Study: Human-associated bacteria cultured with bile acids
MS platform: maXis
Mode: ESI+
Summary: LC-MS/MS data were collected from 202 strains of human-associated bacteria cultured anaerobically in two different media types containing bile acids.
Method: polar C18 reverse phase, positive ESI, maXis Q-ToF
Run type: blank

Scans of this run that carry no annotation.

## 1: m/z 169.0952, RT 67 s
M/Z = 84.959 98.093 169.096 91.056 92.899 97.992 124.018 128.016 102.970 113.035 123.081 86.961 128.949 80.943
norm. int. = 1.00 0.18 0.13 0.10 0.10 0.10 0.09 0.09 0.09 0.08 0.08 0.07 0.07 0.05

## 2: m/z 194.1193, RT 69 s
M/Z = 135.045 107.049 116.965 136.933 135.093 100.948 114.006 81.063 137.062 119.944 90.948 156.958 136.047 137.996 104.022 95.048 171.016 103.957
norm. int. = 1.00 0.86 0.23 0.16 0.11 0.10 0.10 0.10 0.10 0.10 0.09 0.09 0.09 0.09 0.09 0.08 0.08 0.08

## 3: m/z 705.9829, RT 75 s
M/Z = 644.015 602.026 705.978 645.023 83.059 622.050 273.052 544.521 348.921 535.788 322.917 448.842 648.585 554.852 687.657 558.013 601.961 506.712
norm. int. = 1.00 0.42 0.33 0.30 0.25 0.21 0.11 0.11 0.11 0.11 0.10 0.10 0.10 0.09 0.09 0.09 0.09 0.09

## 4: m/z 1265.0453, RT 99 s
M/Z = 644.013 645.040 645.006 643.961 622.021 803.844 623.044 782.571 554.313 975.527 809.205 964.760 801.527 1142.935 621.991 1080.142 778.727 1005.387
norm. int. = 1.00 0.18 0.15 0.11 0.10 0.10 0.09 0.09 0.08 0.08 0.08 0.08 0.07 0.07 0.06 0.06 0.05 0.05

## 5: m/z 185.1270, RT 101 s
M/Z = 113.963 97.968 141.960 84.960 131.973 128.938 118.938 117.958 117.978 100.929 136.954 125.987 116.969 83.940 151.056 112.959 135.947 120.952
norm. int. = 1.00 0.98 0.43 0.38 0.23 0.20 0.20 0.19 0.19 0.16 0.15 0.13 0.12 0.11 0.11 0.10 0.10 0.10

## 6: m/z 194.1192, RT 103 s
M/Z = 135.044 107.049 194.117 136.047 105.004 93.973 168.916 160.907 140.910 154.942 170.961 85.965 124.042 129.995 147.965 132.898 116.996 86.951
norm. int. = 1.00 0.59 0.12 0.07 0.06 0.06 0.06 0.05 0.05 0.05 0.05 0.04 0.04 0.04 0.04 0.04 0.04 0.03

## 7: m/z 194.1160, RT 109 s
M/Z = 107.048 135.043 84.959 98.060 169.135 83.945 180.908 164.982 178.921 163.040 149.042 154.079 118.919 106.990 117.034 164.011 108.054 136.958
norm. int. = 1.00 0.58 0.12 0.12 0.11 0.10 0.10 0.08 0.07 0.07 0.07 0.07 0.07 0.06 0.06 0.06 0.06 0.05

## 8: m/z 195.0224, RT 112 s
M/Z = 135.043 107.050 176.980 154.076 150.915 79.052 180.105 156.962 98.987 178.921 186.960 136.045 136.930 84.960 153.140 107.958 83.975 131.910
norm. int. = 1.00 0.26 0.14 0.09 0.08 0.08 0.08 0.07 0.07 0.07 0.07 0.07 0.07 0.07 0.07 0.06 0.05 0.05

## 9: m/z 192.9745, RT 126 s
M/Z = 135.046 107.049 164.985 100.970 178.969 134.979 138.947 84.960 98.999 136.048 187.990 152.954 107.951 186.929 98.062 116.961 82.930 151.016
norm. int. = 1.00 0.45 0.18 0.14 0.11 0.08 0.08 0.07 0.07 0.07 0.07 0.06 0.06 0.06 0.06 0.06 0.05 0.05

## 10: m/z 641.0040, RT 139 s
M/Z = 602.019 548.964 136.075 572.949 592.921 307.001 405.978 154.063 296.134 582.007 602.112 512.820 518.784 574.939 602.068 630.984 249.108 540.767
norm. int. = 1.00 0.33 0.32 0.29 0.29 0.26 0.26 0.25 0.25 0.25 0.24 0.23 0.23 0.23 0.23 0.22 0.21 0.21

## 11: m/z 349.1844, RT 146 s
M/Z = 349.184 224.036 331.896 160.994 158.939 212.945 342.870 84.962 168.992 164.983 276.964 186.091 214.915 215.902 202.941 243.848 269.941 271.934
norm. int. = 1.00 0.10 0.09 0.07 0.06 0.06 0.06 0.06 0.06 0.06 0.06 0.06 0.06 0.06 0.05 0.05 0.05 0.05

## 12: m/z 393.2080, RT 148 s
M/Z = 393.210 221.887 235.085 208.929 242.921 322.997 341.066 149.022 278.871 197.052 168.034 269.084 194.925 272.975 305.016 326.885 335.957 248.963
norm. int. = 1.00 0.12 0.10 0.09 0.08 0.08 0.08 0.08 0.08 0.08 0.07 0.07 0.07 0.07 0.07 0.07 0.07 0.06

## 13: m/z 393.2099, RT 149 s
M/Z = 393.211 244.887 288.852 305.821 303.122 98.982 179.080 260.948 119.087 310.941 244.987 312.918 289.875 312.857 205.057 223.023 247.931 272.959
norm. int. = 1.00 0.12 0.07 0.07 0.06 0.06 0.06 0.06 0.06 0.06 0.06 0.06 0.05 0.05 0.05 0.05 0.05 0.05

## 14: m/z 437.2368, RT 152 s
M/Z = 437.239 408.989 216.998 399.897 329.812 216.961 227.095 325.921 336.937 261.090 348.979 342.847 373.861 212.126 224.006 316.860 378.877 115.003
norm. int. = 1.00 0.10 0.10 0.10 0.09 0.09 0.08 0.08 0.08 0.08 0.08 0.08 0.08 0.08 0.08 0.08 0.08 0.08

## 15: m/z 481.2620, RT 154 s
M/Z = 481.266 136.068 307.153 186.873 279.884 334.028 408.308 238.954 465.267 299.056 164.984 344.971 374.992 206.929 398.397 398.865 244.141 328.930
norm. int. = 1.00 0.12 0.11 0.10 0.10 0.10 0.09 0.09 0.09 0.08 0.08 0.08 0.08 0.07 0.07 0.07 0.07 0.07

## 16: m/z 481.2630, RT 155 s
M/Z = 481.260 90.981 275.146 311.889 348.924 154.050 476.966 116.070 206.925 308.831 368.154 270.184 319.908 440.956 230.956 120.979 358.082 292.816
norm. int. = 1.00 0.15 0.11 0.10 0.10 0.10 0.10 0.10 0.10 0.09 0.09 0.09 0.09 0.09 0.08 0.08 0.08 0.07

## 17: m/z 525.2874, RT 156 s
M/Z = 525.288 337.772 404.476 423.136 243.096 120.079 299.934 453.081 395.886 410.027 259.215 432.177 346.930 371.929 372.966 410.951 420.700 277.888
norm. int. = 1.00 0.08 0.08 0.07 0.07 0.07 0.06 0.06 0.06 0.06 0.06 0.06 0.06 0.06 0.06 0.06 0.06 0.05

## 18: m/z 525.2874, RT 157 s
M/Z = 525.288 472.181 359.105 372.960 335.896 371.240 393.804 400.001 267.892 283.051 364.935 373.942 408.343 181.016 211.022 254.880 258.964 358.947
norm. int. = 1.00 0.13 0.13 0.12 0.10 0.10 0.10 0.09 0.09 0.09 0.09 0.09 0.08 0.08 0.08 0.08 0.08 0.08

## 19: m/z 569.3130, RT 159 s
M/Z = 569.318 531.989 432.409 206.936 390.988 468.742 305.883 406.029 420.738 175.033 330.923 152.975 300.883 325.854 429.757 370.934 394.106 442.521
norm. int. = 1.00 0.11 0.10 0.09 0.09 0.09 0.08 0.08 0.08 0.07 0.07 0.07 0.07 0.07 0.07 0.07 0.07 0.07

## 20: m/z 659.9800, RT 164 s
M/Z = 657.369 602.018 326.369 139.092 411.162 363.168 241.126 441.726 268.946 658.391 434.779 567.908 262.919 189.015 216.108 91.056 446.849 151.005
norm. int. = 1.00 0.40 0.18 0.14 0.14 0.13 0.13 0.13 0.12 0.12 0.11 0.11 0.11 0.11 0.11 0.10 0.10 0.10

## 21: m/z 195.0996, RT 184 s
M/Z = 135.044 107.050 154.071 98.060 91.052 147.031 182.102 178.120 113.943 151.938 158.925 169.960 118.958 100.076 112.988 174.054 110.953 126.057
norm. int. = 1.00 0.40 0.11 0.10 0.10 0.07 0.07 0.07 0.06 0.06 0.06 0.06 0.06 0.06 0.05 0.05 0.05 0.04

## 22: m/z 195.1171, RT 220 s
M/Z = 135.045 107.047 133.066 98.062 134.934 124.116 155.078 156.893 195.118 136.047 174.974 86.970 118.964 132.937 108.055 134.972 150.115 163.036
norm. int. = 1.00 0.72 0.13 0.12 0.10 0.10 0.10 0.10 0.09 0.09 0.09 0.09 0.09 0.08 0.07 0.07 0.07 0.07

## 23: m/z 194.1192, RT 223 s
M/Z = 135.046 107.049 194.119 154.076 115.033 133.959 179.970 134.069 136.048 177.103 101.941 131.976 182.994 78.923
norm. int. = 1.00 0.62 0.13 0.11 0.08 0.08 0.08 0.07 0.06 0.06 0.06 0.06 0.06 0.05

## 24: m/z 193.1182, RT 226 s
M/Z = 135.044 107.048 119.032 143.946 132.926 136.043 119.084 132.884 133.070 110.980 134.943 153.143 175.070
norm. int. = 1.00 0.41 0.10 0.10 0.09 0.09 0.08 0.08 0.08 0.07 0.06 0.06 0.05

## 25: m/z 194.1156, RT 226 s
M/Z = 135.043 107.049 136.049 167.059 102.949 154.044 167.919 152.123 108.051 145.018 164.979 105.047 194.114 98.059 149.079 154.076 176.978 122.060
norm. int. = 1.00 0.64 0.24 0.10 0.09 0.09 0.09 0.09 0.09 0.08 0.08 0.08 0.07 0.07 0.06 0.06 0.06 0.06

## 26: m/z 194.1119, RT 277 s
M/Z = 135.044 107.049 136.048 135.098 174.983 84.959 98.059 99.985 120.955 128.987 183.032 108.053
norm. int. = 1.00 0.40 0.11 0.08 0.08 0.08 0.07 0.07 0.07 0.07 0.06 0.05

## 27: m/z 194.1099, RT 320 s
M/Z = 135.044 107.048 127.087 98.064 177.097 136.048 83.083 157.023 118.922 178.018 176.941 84.935 164.986
norm. int. = 1.00 0.68 0.13 0.10 0.09 0.09 0.08 0.08 0.07 0.07 0.06 0.06 0.05

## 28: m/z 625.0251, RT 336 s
M/Z = 622.028 623.031 540.005 477.988 558.017 393.971 541.011 455.988 331.955 415.975 475.993
norm. int. = 1.00 0.18 0.15 0.07 0.06 0.03 0.03 0.03 0.02 0.02 0.02

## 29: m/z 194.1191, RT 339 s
M/Z = 135.044 107.050 136.045 179.967 100.939 119.962 138.071 96.067 194.119 108.088 137.052 98.057 122.070 122.030 88.953 110.072 79.054 135.126
norm. int. = 1.00 0.76 0.13 0.08 0.07 0.07 0.07 0.06 0.06 0.06 0.05 0.05 0.05 0.05 0.05 0.05 0.04 0.04

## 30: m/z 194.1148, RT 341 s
M/Z = 135.044 107.050 105.045 84.959 121.037 125.071 148.117 98.062 118.943 152.106 150.099 136.046 152.989 194.117 137.050 167.068 171.920 178.111
norm. int. = 1.00 0.57 0.14 0.11 0.10 0.09 0.08 0.08 0.08 0.08 0.06 0.06 0.06 0.06 0.06 0.06 0.06 0.06

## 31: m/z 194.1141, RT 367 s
M/Z = 135.044 107.050 117.016 165.102 124.113 155.982 154.073 98.056 136.075 142.985
norm. int. = 1.00 0.45 0.11 0.09 0.08 0.08 0.07 0.06 0.06 0.05

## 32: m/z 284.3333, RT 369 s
M/Z = 284.331 243.140 189.175 167.016 266.026 143.004 149.947 228.118 186.224 266.183
norm. int. = 1.00 0.14 0.10 0.09 0.08 0.08 0.07 0.07 0.06 0.06

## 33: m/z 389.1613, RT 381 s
M/Z = 247.045 287.055 248.046 323.073 229.038 305.071 212.026 229.071 230.025 219.104 307.060 209.009 249.041 335.235 140.963 152.052 325.079 269.042
norm. int. = 1.00 0.62 0.55 0.53 0.38 0.36 0.16 0.13 0.13 0.12 0.12 0.11 0.11 0.10 0.10 0.10 0.09 0.08

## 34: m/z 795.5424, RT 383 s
M/Z = 795.539 264.927 317.203 120.989 477.226 607.445 546.119 285.853 504.871 286.998 437.194 456.859 793.577 226.949 585.177 180.890 365.097 388.855
norm. int. = 1.00 0.18 0.11 0.10 0.09 0.08 0.08 0.08 0.08 0.08 0.08 0.07 0.07 0.07 0.07 0.07 0.06 0.06

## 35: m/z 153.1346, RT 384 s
M/Z = 96.079 125.104 111.095 108.075 116.059 98.083 110.073 98.070 128.940 82.052
norm. int. = 1.00 0.74 0.66 0.56 0.49 0.43 0.41 0.38 0.38 0.25

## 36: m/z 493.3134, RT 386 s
M/Z = 493.314 128.954 90.976 193.088 205.043 171.060 462.218 202.902 337.234 215.019 420.256 184.853 137.050 287.141 383.178 421.221 214.116 80.054
norm. int. = 1.00 0.04 0.04 0.03 0.02 0.02 0.02 0.02 0.02 0.02 0.02 0.02 0.02 0.02 0.02 0.02 0.02 0.01

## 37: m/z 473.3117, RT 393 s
M/Z = 130.964 415.303 140.075 184.886 200.947 255.065 413.096 128.955 181.104 471.233 83.059 264.160 284.107 336.934 202.040 237.142 151.145
norm. int. = 1.00 0.93 0.74 0.74 0.74 0.73 0.44 0.43 0.43 0.43 0.42 0.42 0.42 0.42 0.32 0.31 0.27

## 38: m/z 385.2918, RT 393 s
M/Z = 385.294 225.043 299.062 281.051 315.195 223.059 317.211 207.030 266.999 152.070 83.085 167.054 149.050 383.135 184.890 383.280 344.158 317.070
norm. int. = 1.00 0.40 0.27 0.16 0.08 0.08 0.07 0.06 0.05 0.04 0.04 0.04 0.03 0.03 0.03 0.03 0.03 0.03

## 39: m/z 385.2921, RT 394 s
M/Z = 385.294 225.044 223.065 207.034 299.059 281.049 227.037 268.977 215.051 297.241 193.037 160.127 187.111 383.278 173.024 184.889 202.055 375.238
norm. int. = 1.00 0.67 0.36 0.26 0.17 0.12 0.10 0.08 0.07 0.07 0.07 0.07 0.06 0.06 0.06 0.05 0.05 0.05

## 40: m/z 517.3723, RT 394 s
M/Z = 517.367 128.958 197.075 507.757 120.983 151.033 181.120 497.366 315.198 292.879 210.186 459.342 226.951 515.288 286.849 402.861 252.873 254.897
norm. int. = 1.00 0.12 0.12 0.11 0.10 0.10 0.10 0.09 0.09 0.08 0.08 0.08 0.07 0.07 0.07 0.07 0.06 0.06

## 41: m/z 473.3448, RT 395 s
M/Z = 473.345 200.956 137.059 137.131 224.878 102.126 88.077 366.903 115.060 103.015 283.266 315.198 415.282 471.323 162.907
norm. int. = 1.00 0.20 0.07 0.07 0.05 0.05 0.04 0.04 0.04 0.04 0.04 0.04 0.03 0.03 0.02

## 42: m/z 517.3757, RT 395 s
M/Z = 517.369 97.066 261.868 333.073 184.893 178.945 351.013 170.066 315.017 121.028 497.310 245.004 284.273 177.013 459.319
norm. int. = 1.00 0.12 0.09 0.09 0.08 0.08 0.08 0.07 0.06 0.06 0.06 0.06 0.06 0.06 0.06

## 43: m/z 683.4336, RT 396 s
M/Z = 683.435 355.262 404.852 367.203 352.949 597.105 245.120 83.060 420.904 424.794 679.942 681.374 218.925 395.287 345.226 302.908 481.230 226.954
norm. int. = 1.00 0.18 0.17 0.13 0.12 0.12 0.11 0.11 0.11 0.10 0.10 0.10 0.09 0.09 0.09 0.09 0.09 0.08

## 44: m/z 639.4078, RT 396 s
M/Z = 639.411 226.963 457.766 283.335 636.316 307.190 601.112 248.895 453.390 399.273 378.907 158.959 385.089 363.852 134.100 200.956 308.921 504.190
norm. int. = 1.00 0.23 0.13 0.11 0.10 0.10 0.10 0.09 0.09 0.09 0.09 0.08 0.08 0.08 0.08 0.08 0.08 0.08

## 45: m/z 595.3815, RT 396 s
M/Z = 595.378 213.058 200.949 272.937 592.355 267.267 346.789 197.971 90.974 405.225 279.189 95.084 247.136 562.880 282.955 581.174 176.977 467.146
norm. int. = 1.00 0.17 0.16 0.16 0.15 0.15 0.13 0.11 0.10 0.10 0.10 0.10 0.10 0.09 0.09 0.09 0.08 0.08

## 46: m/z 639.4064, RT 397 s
M/Z = 639.407 200.957 377.240 473.839 353.188 185.109 378.794 239.941 107.968 307.192 218.088 224.879 608.203 637.104 91.053 266.890 272.144 553.272
norm. int. = 1.00 0.15 0.12 0.09 0.08 0.08 0.08 0.08 0.07 0.07 0.06 0.06 0.06 0.06 0.06 0.06 0.05 0.05

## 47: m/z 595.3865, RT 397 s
M/Z = 595.379 320.867 213.119 184.885 253.874 463.218 199.127 90.980 158.967 368.211 210.047 463.278 136.073 91.979 499.166 227.119 252.867 273.071
norm. int. = 1.00 0.24 0.18 0.17 0.15 0.13 0.13 0.11 0.11 0.11 0.10 0.10 0.10 0.10 0.10 0.09 0.09 0.09

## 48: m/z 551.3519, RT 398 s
M/Z = 551.352 468.515 210.961 299.781 171.061 292.871 278.142 177.130 353.101 494.191 144.139 132.092 511.299 309.292 199.131 292.910 302.905 396.419
norm. int. = 1.00 0.13 0.12 0.12 0.10 0.10 0.10 0.09 0.09 0.09 0.09 0.09 0.09 0.08 0.08 0.08 0.08 0.07

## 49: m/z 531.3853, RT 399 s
M/Z = 531.389 90.976 200.954 128.956 529.370 111.040 226.941 236.180 190.929 361.237 473.281 501.263 215.007 124.090 511.234 529.468 528.221 158.961
norm. int. = 1.00 0.14 0.13 0.08 0.07 0.07 0.07 0.07 0.06 0.06 0.06 0.06 0.06 0.06 0.06 0.05 0.05 0.05

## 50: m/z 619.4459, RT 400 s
M/Z = 540.006 477.992 558.012 393.969 475.991 457.985 455.986 331.956 351.961 289.944 333.950 125.991 619.439 413.979 541.019 290.929 285.953 415.968
norm. int. = 1.00 0.41 0.37 0.20 0.18 0.16 0.14 0.13 0.13 0.13 0.11 0.11 0.10 0.10 0.07 0.07 0.06 0.06

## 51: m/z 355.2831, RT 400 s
M/Z = 355.281 115.058 133.066 184.890 353.267 77.003 223.142 283.133 315.159 141.073 295.171 218.860 78.985 90.976 138.102 226.955 313.227 334.989
norm. int. = 1.00 0.19 0.10 0.09 0.09 0.07 0.07 0.06 0.06 0.06 0.06 0.06 0.05 0.05 0.05 0.05 0.05 0.05

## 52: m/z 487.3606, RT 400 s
M/Z = 487.360 283.267 228.238 485.467 484.477 485.352 200.204 229.234 256.236 255.229 215.256 311.290 321.239 228.271 161.130 96.091 274.282 82.943
norm. int. = 1.00 0.14 0.09 0.09 0.07 0.06 0.06 0.05 0.05 0.05 0.04 0.04 0.04 0.03 0.03 0.03 0.03 0.03

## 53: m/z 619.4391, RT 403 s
M/Z = 540.006 477.990 619.438 475.992 558.018 455.986 413.978 415.974 351.960 393.967 352.951 289.948 331.954 125.989 291.935 267.950 269.935 349.966
norm. int. = 1.00 0.46 0.38 0.27 0.24 0.21 0.19 0.15 0.13 0.12 0.10 0.09 0.08 0.08 0.07 0.07 0.06 0.05

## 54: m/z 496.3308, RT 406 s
M/Z = 158.965 496.332 90.978 226.955 83.061 493.217 437.350 494.483 169.103 478.288 425.256 483.254 269.248 184.886 212.239 320.208 357.237 467.240
norm. int. = 1.00 0.51 0.40 0.25 0.12 0.12 0.10 0.09 0.08 0.08 0.08 0.07 0.07 0.07 0.07 0.06 0.06 0.06

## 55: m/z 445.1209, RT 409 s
M/Z = 443.334 359.023 360.030 225.051 297.276 147.074 365.129 341.016 443.525 204.080 208.037 90.978 164.920 128.952 184.892 189.042 295.258 361.023
norm. int. = 1.00 0.10 0.10 0.07 0.07 0.05 0.05 0.05 0.05 0.05 0.05 0.05 0.05 0.04 0.04 0.04 0.04 0.04

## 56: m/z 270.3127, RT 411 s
M/Z = 186.224 225.018 88.076 148.073 134.070 151.101 254.241
norm. int. = 1.00 0.23 0.17 0.16 0.13 0.11 0.10

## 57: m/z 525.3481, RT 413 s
M/Z = 525.352 252.879 320.865 184.892 523.596 488.013 283.263 111.115 233.161 259.136 90.977 389.866 523.330 120.982 509.126 442.958 250.182 351.830
norm. int. = 1.00 0.48 0.36 0.18 0.16 0.16 0.13 0.12 0.12 0.11 0.10 0.09 0.09 0.09 0.09 0.08 0.08 0.08

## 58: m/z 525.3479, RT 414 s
M/Z = 525.350 252.875 320.872 522.281 522.593 267.122 487.320 523.604 268.258 522.234 176.132 239.148 226.949 186.065 509.199 388.851 502.034 352.909
norm. int. = 1.00 0.29 0.28 0.18 0.16 0.13 0.13 0.12 0.11 0.11 0.11 0.11 0.10 0.10 0.09 0.09 0.09 0.09

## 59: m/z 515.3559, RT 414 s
M/Z = 283.264 256.260 515.353 274.272 512.501 284.262 257.270 513.505 228.234 137.060 513.330 191.065 208.919 513.379 293.168 282.146 203.257 85.102
norm. int. = 1.00 0.34 0.33 0.17 0.15 0.12 0.11 0.09 0.09 0.06 0.06 0.06 0.06 0.06 0.06 0.05 0.05 0.04

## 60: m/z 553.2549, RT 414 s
M/Z = 553.256 550.629 551.622 247.959 90.976 551.368 420.192 191.104 226.951 253.169 298.301 312.330 284.809 296.338 287.091 393.136 550.397 551.318
norm. int. = 1.00 0.29 0.14 0.04 0.04 0.04 0.03 0.03 0.03 0.03 0.03 0.03 0.03 0.03 0.03 0.03 0.03 0.03

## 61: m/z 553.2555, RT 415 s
M/Z = 553.254 550.629 551.641 551.363 140.077 90.976 419.191 158.962 308.300 282.949 145.001 226.948 494.348 368.990 485.112 551.310 186.015 401.288
norm. int. = 1.00 0.31 0.10 0.09 0.07 0.06 0.06 0.06 0.05 0.05 0.04 0.04 0.04 0.04 0.04 0.04 0.03 0.03

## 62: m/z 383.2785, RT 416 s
M/Z = 383.276 338.377 177.112 88.969 165.052 95.084 128.953 253.043 165.113 293.173 339.268 357.186
norm. int. = 1.00 0.08 0.08 0.08 0.07 0.07 0.06 0.05 0.05 0.05 0.05 0.04

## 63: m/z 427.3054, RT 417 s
M/Z = 158.965 427.303 90.976 315.125 226.948 425.278 167.110 231.074 83.059 202.052 111.121 118.967 371.144 243.095 302.144 189.012 245.067 288.127
norm. int. = 1.00 0.96 0.68 0.31 0.29 0.27 0.09 0.09 0.07 0.07 0.07 0.06 0.06 0.06 0.06 0.06 0.05 0.05

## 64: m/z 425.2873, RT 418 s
M/Z = 425.290 158.967 184.888 121.065 241.066 266.984 265.182 240.098 301.147 311.293 358.155 215.089 365.184 167.105 134.046 284.886 357.147
norm. int. = 1.00 0.50 0.42 0.33 0.30 0.25 0.24 0.23 0.21 0.19 0.17 0.17 0.17 0.15 0.14 0.14 0.14

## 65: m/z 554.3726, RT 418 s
M/Z = 554.374 551.636 216.922 552.636 128.955 226.957 226.875 121.067 485.254 272.900 419.181 509.065 215.067 252.878 218.921 255.737 547.540 221.881
norm. int. = 1.00 0.43 0.22 0.14 0.13 0.11 0.10 0.09 0.09 0.09 0.08 0.08 0.08 0.08 0.08 0.08 0.08 0.07

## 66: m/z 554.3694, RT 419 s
M/Z = 554.366 551.630 158.962 226.950 216.925 90.977 303.941 352.902 311.291 170.946 552.540 286.828 524.295 300.066 551.327 525.254 223.059 355.370
norm. int. = 1.00 0.54 0.33 0.30 0.23 0.22 0.19 0.19 0.17 0.16 0.15 0.14 0.13 0.12 0.12 0.11 0.11 0.11

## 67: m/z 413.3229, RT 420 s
M/Z = 413.328 119.081 216.927 108.087 140.114 252.067 367.143 195.107 401.716 90.975 220.026 189.014 309.278 185.885 213.008 280.118 130.048
norm. int. = 1.00 0.15 0.11 0.09 0.09 0.09 0.09 0.08 0.07 0.07 0.07 0.07 0.07 0.06 0.06 0.06 0.06

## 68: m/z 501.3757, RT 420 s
M/Z = 501.376 90.976 158.965 226.953 184.890 252.878 202.903 499.337 106.957 186.891 316.873 253.875 159.964 185.897 163.038 228.990 158.919 362.129
norm. int. = 1.00 0.56 0.47 0.35 0.30 0.09 0.07 0.06 0.05 0.05 0.05 0.05 0.04 0.04 0.04 0.04 0.04 0.03

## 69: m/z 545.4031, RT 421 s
M/Z = 545.403 252.874 226.876 542.540 294.864 174.982 313.305 404.329 257.272 543.381 164.081 194.999 282.165 226.949 273.105 202.956 312.299 143.086
norm. int. = 1.00 0.13 0.08 0.07 0.06 0.06 0.06 0.05 0.05 0.05 0.05 0.05 0.05 0.04 0.04 0.04 0.04 0.04

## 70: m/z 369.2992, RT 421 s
M/Z = 369.298 184.888 341.354 223.096 249.091 162.099 173.089 169.119 190.101 186.893 226.873 225.038 231.072 267.002 252.879 267.090
norm. int. = 1.00 0.22 0.08 0.06 0.06 0.06 0.06 0.06 0.05 0.05 0.05 0.05 0.05 0.04 0.04 0.04

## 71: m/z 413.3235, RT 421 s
M/Z = 413.321 107.972 113.097 343.216 90.979 343.128 132.991 81.068 411.276 411.316 194.084 207.058 385.183 140.068 230.055 184.893 327.080
norm. int. = 1.00 0.09 0.08 0.08 0.07 0.07 0.07 0.06 0.06 0.06 0.06 0.06 0.06 0.06 0.05 0.04 0.04

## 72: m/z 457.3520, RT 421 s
M/Z = 457.349 184.888 185.897 255.128 320.238 455.282 240.228 153.053 188.950 290.138 355.247 389.301 197.055 253.978 284.852 303.046 319.050 437.207
norm. int. = 1.00 0.21 0.08 0.07 0.06 0.06 0.05 0.05 0.05 0.05 0.05 0.05 0.05 0.04 0.04 0.04 0.04 0.04

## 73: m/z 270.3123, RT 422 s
M/Z = 270.314 186.224 187.222 85.101 268.130 184.886 218.138 102.090 148.091 188.078 200.197 154.044 138.126 213.121
norm. int. = 1.00 0.19 0.04 0.03 0.03 0.03 0.03 0.03 0.02 0.02 0.02 0.02 0.02 0.02
